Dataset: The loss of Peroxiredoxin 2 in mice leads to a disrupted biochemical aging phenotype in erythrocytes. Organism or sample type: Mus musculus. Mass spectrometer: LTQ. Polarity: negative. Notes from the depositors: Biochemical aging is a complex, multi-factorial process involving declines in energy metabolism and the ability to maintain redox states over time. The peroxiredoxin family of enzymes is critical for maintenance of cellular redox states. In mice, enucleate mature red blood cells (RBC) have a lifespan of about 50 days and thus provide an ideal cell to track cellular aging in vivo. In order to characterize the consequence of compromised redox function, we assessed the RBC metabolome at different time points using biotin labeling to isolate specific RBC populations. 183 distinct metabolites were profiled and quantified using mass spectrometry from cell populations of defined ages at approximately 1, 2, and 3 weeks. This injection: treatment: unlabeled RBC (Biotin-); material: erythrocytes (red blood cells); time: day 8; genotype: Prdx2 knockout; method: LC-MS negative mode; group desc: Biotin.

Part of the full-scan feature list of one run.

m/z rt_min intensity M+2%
361.3 5.12 3.1e3 -
480.5 5.12 2.7e3 -
462.7 5.12 2.3e3 -
350.4 5.12 2.3e3 -
501.3 5.12 1.7e3 -
258.2 5.13 4.4e3 -
391.7 5.13 2.2e3 -
428.0 5.13 2.0e3 -
518.4 5.13 1.8e3 -
661.8 5.13 1.8e3 -
504.6 5.13 1.7e3 -
276.0 5.13 1.5e3 -
786.2 5.13 1.4e3 -
739.4 5.13 1.4e3 -
357.2 5.14 1.4e4 -
312.1 5.14 8.8e3 -
363.7 5.14 6.2e3 -
264.4 5.14 5.4e3 -
517.2 5.14 3.2e3 -
222.2 5.14 2.9e3 -
452.6 5.14 2.5e3 -
530.4 5.14 2.5e3 -
794.1 5.14 2.4e3 -
816.7 5.14 2.4e3 -
445.3 5.14 2.2e3 -
456.6 5.14 1.8e3 -
437.3 5.14 1.6e3 -
368.3 5.15 1.3e4 -
329.2 5.15 8.3e3 -
292.3 5.15 6.6e3 -
411.7 5.15 4.3e3 -
873.6 5.15 4.2e3 -
156.2 5.15 2.7e3 -
420.2 5.15 2.3e3 -
713.4 5.15 2.3e3 -
718.3 5.15 1.8e3 -
542.5 5.15 1.6e3 -
507.3 5.15 1.5e3 -
896.3 5.15 1.5e3 -
571.7 5.15 1.5e3 -
